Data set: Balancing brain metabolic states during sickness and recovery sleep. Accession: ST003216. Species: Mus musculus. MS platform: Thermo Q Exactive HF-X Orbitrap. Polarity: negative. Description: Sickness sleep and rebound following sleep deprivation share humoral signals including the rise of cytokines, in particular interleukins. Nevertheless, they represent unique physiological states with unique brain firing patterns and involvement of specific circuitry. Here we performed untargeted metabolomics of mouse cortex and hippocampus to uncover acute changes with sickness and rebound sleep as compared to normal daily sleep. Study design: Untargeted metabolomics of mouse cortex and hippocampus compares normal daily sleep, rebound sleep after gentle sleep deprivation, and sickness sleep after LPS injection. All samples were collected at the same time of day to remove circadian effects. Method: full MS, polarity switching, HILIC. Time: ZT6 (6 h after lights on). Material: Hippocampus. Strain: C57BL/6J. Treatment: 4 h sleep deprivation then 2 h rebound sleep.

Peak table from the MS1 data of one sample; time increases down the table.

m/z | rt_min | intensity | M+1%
165.078 | 22.34 | 4.4e5 | -
113.036 | 22.34 | 4.3e5 | -
146.047 | 22.34 | 4.1e5 | -
151.051 | 22.34 | 3.9e5 | -
138.031 | 22.34 | 3.5e5 | -
185.046 | 22.34 | 3.5e5 | -
91.022 | 22.38 | 4.6e6 | -
138.020 | 22.38 | 3.4e6 | -
255.233 | 22.38 | 3.1e6 | -
93.034 | 22.40 | 3.4e6 | -
128.035 | 22.42 | 4.3e6 | -
93.034 | 22.49 | 3.5e6 | -
87.045 | 22.49 | 3.4e6 | -
112.052 | 22.49 | 1.2e6 | -
157.123 | 22.51 | 4.1e6 | -
101.061 | 22.53 | 4.2e6 | -
138.020 | 22.53 | 3.4e6 | -
163.062 | 22.53 | 6.1e5 | -
106.041 | 22.55 | 3.8e6 | -
107.036 | 22.55 | 1.6e6 | -
132.057 | 22.55 | 1.1e6 | -
121.052 | 22.55 | 7.2e5 | -
148.051 | 22.55 | 5.3e5 | -
133.052 | 22.55 | 5.1e5 | -
134.036 | 22.55 | 4.7e5 | -
122.036 | 22.55 | 3.9e5 | -
159.068 | 22.55 | 3.8e5 | -
145.052 | 22.55 | 3.7e5 | -
166.994 | 22.57 | 1.3e6 | -
128.035 | 22.59 | 4.2e6 | -
143.107 | 22.61 | 3.0e6 | -
91.022 | 22.65 | 4.3e6 | -
87.045 | 22.65 | 3.2e6 | -
112.052 | 22.65 | 1.3e6 | -
106.041 | 22.67 | 3.9e6 | -
84.009 | 22.67 | 1.2e6 | -
83.025 | 22.67 | 9.3e5 | -
107.036 | 22.72 | 3.5e6 | -
132.057 | 22.72 | 2.5e6 | -
109.041 | 22.72 | 2.1e6 | -
